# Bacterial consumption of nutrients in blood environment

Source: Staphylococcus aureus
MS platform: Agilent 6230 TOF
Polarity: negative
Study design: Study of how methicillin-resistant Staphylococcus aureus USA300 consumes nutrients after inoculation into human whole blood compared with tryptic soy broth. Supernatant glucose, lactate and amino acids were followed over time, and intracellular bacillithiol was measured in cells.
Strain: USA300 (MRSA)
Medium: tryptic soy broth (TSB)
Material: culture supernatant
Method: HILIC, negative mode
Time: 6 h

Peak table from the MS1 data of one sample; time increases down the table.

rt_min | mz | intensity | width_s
2.10 | 748.916 | 6.2e3 | 14
2.12 | 628.956 | 4.2e4 | 12
2.12 | 582.182 | 1.9e4 | 17
2.12 | 250.971 | 1.2e4 | 17
2.13 | 453.136 | 3.5e4 | 11
2.13 | 530.979 | 2.2e4 | 13
2.13 | 566.220 | 1.2e4 | 12
2.13 | 612.800 | 9.3e3 | 28
2.13 | 726.933 | 7.8e3 | 11
2.13 | 443.088 | 6.4e3 | 13
2.13 | 537.194 | 6.4e3 | 13
2.13 | 318.886 | 6.2e3 | 34
2.15 | 571.129 | 1.3e4 | 21
2.15 | 414.876 | 1.0e4 | 12
2.15 | 846.893 | 7.7e3 | 13
2.15 | 1035.805 | 5.9e3 | 8
2.15 | 490.881 | 5.8e3 | 31
2.17 | 632.789 | 9.4e3 | 21
2.20 | 648.060 | 1.0e4 | 13
2.22 | 608.835 | 2.6e4 | 30
2.23 | 768.018 | 2.4e4 | 11
2.23 | 586.853 | 2.3e4 | 29
2.23 | 513.158 | 2.0e4 | 16
2.23 | 565.131 | 1.8e4 | 15
2.23 | 514.827 | 1.2e4 | 26
2.23 | 865.995 | 5.9e3 | 14
2.25 | 550.083 | 4.9e4 | 13
2.25 | 467.153 | 3.1e4 | 13
2.25 | 421.005 | 3.0e4 | 31
2.25 | 670.041 | 1.5e4 | 12
2.25 | 483.147 | 1.4e4 | 17
2.25 | 783.067 | 6.0e3 | 13
2.25 | 496.862 | 5.9e3 | 25
2.27 | 788.192 | 1.5e4 | 11
2.27 | 1126.085 | 1.0e4 | 9
2.27 | 354.124 | 7.6e3 | 14
2.28 | 908.149 | 3.1e4 | 9
2.28 | 810.171 | 1.8e4 | 11
2.28 | 1006.126 | 1.5e4 | 10
2.28 | 887.976 | 5.7e3 | 13
2.28 | 985.955 | 5.6e3 | 14
2.30 | 624.191 | 1.6e4 | 20
2.30 | 98.973 | 1.2e4 | 77
2.30 | 398.094 | 1.1e4 | 21
2.30 | 494.255 | 9.0e3 | 7
2.30 | 596.193 | 6.8e3 | 18
2.30 | 1028.102 | 6.1e3 | 11
2.32 | 621.156 | 3.3e4 | 14
2.32 | 496.073 | 1.1e4 | 15
2.33 | 537.098 | 8.6e3 | 12
2.35 | 233.946 | 4.6e4 | 45
2.35 | 523.179 | 2.9e4 | 24
2.35 | 711.105 | 2.5e4 | 11
2.35 | 839.091 | 9.1e3 | 14
2.35 | 741.116 | 8.1e3 | 13
2.35 | 428.102 | 6.6e3 | 8
2.37 | 809.081 | 4.5e4 | 11
2.37 | 907.059 | 1.6e4 | 11
2.37 | 689.125 | 1.5e4 | 9
2.37 | 929.040 | 8.8e3 | 12
2.38 | 335.961 | 2.2e4 | 41
2.38 | 439.120 | 8.9e3 | 15
2.38 | 1124.995 | 8.7e3 | 12
2.40 | 1027.016 | 1.4e4 | 12
2.40 | 608.194 | 1.3e4 | 12
2.40 | 524.178 | 1.3e4 | 26
2.40 | 395.190 | 1.1e4 | 12
2.40 | 144.974 | 1.1e4 | 27
2.40 | 851.212 | 7.1e3 | 20
2.42 | 62.964 | 1.1e4 | 42
2.42 | 1015.378 | 8.5e3 | 13
2.43 | 1115.948 | 1.6e4 | 52
2.43 | 1135.338 | 1.4e4 | 14
2.43 | 874.198 | 6.8e3 | 21
2.43 | 1069.146 | 6.1e3 | 21
2.45 | 971.169 | 2.0e4 | 20
2.45 | 635.170 | 1.5e4 | 19
2.45 | 766.791 | 8.6e3 | 21
2.47 | 733.148 | 1.3e4 | 19
2.48 | 826.770 | 2.0e4 | 29
2.48 | 269.088 | 6.0e3 | 8
2.50 | 668.814 | 2.3e4 | 16
2.50 | 873.192 | 1.9e4 | 19
2.50 | 717.803 | 1.4e4 | 21
2.50 | 543.135 | 1.2e4 | 18
2.50 | 965.171 | 1.1e4 | 12
2.50 | 496.931 | 8.5e3 | 11
2.50 | 1037.359 | 7.6e3 | 16
2.50 | 1091.127 | 7.6e3 | 14
2.52 | 453.137 | 3.0e4 | 13
2.52 | 747.236 | 2.8e4 | 14
2.52 | 655.243 | 2.6e4 | 11
2.52 | 510.160 | 2.5e4 | 17
2.52 | 583.198 | 1.7e4 | 17
2.52 | 551.117 | 1.5e4 | 13
2.52 | 651.096 | 9.2e3 | 33
2.52 | 672.177 | 8.0e3 | 17
2.52 | 289.671 | 7.0e3 | 8
2.53 | 384.080 | 3.6e4 | 15
2.53 | 482.057 | 2.3e4 | 21
